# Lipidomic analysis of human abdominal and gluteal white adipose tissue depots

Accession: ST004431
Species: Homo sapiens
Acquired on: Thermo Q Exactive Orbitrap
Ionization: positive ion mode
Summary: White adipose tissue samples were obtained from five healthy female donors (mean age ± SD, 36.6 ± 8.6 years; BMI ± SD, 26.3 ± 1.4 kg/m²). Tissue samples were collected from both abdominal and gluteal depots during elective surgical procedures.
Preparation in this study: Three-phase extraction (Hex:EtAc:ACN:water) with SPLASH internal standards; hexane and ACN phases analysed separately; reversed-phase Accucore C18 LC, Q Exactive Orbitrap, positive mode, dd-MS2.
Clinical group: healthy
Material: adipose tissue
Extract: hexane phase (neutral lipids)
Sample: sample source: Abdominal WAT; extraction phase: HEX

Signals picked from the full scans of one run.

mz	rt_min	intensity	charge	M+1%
749.564	17.50	4.5e5	-	-
263.237	17.50	4.4e5	-	-
1025.625	17.50	3.5e5	-	-
905.609	17.50	3.4e5	-	-
881.627	17.50	3.1e5	-	-
800.749	17.50	2.8e5	-	-
936.768	17.50	2.4e5	-	-
968.771	17.55	1.8e6	1	69
932.830	17.55	7.1e5	1	54
868.787	17.55	7.0e5	-	-
880.794	17.55	6.6e5	1	52
909.751	17.59	8.8e5	-	-
636.666	17.59	2.7e5	-	-
255.232	17.59	1.8e5	-	-
885.671	17.63	1.7e6	1	71
906.809	17.63	1.2e6	-	-
863.692	17.63	1.0e6	-	-
864.697	17.63	9.9e5	1	33
904.742	17.63	5.5e5	1	71
859.679	17.63	5.0e5	1	62
840.642	17.63	4.9e5	-	-
906.643	17.63	4.6e5	1	69
578.523	17.63	4.1e5	-	-
447.279	17.63	3.4e5	-	-
551.503	17.63	2.2e5	-	-
291.253	17.63	1.8e5	-	-
517.428	17.72	5.6e5	1	50
852.716	17.72	4.1e5	-	-
273.168	17.72	3.8e5	-	-
853.769	17.72	2.8e5	-	-
983.653	17.72	2.8e5	-	-
305.304	17.72	2.6e5	-	-
261.221	17.72	1.8e5	-	-
912.765	17.77	1.7e6	1	52
868.809	17.77	6.3e5	-	-
868.626	17.77	3.7e5	-	-
283.191	17.77	3.2e5	-	-
353.269	17.77	2.6e5	-	-
861.639	17.81	1.0e6	1	59
913.668	17.81	9.5e5	1	70
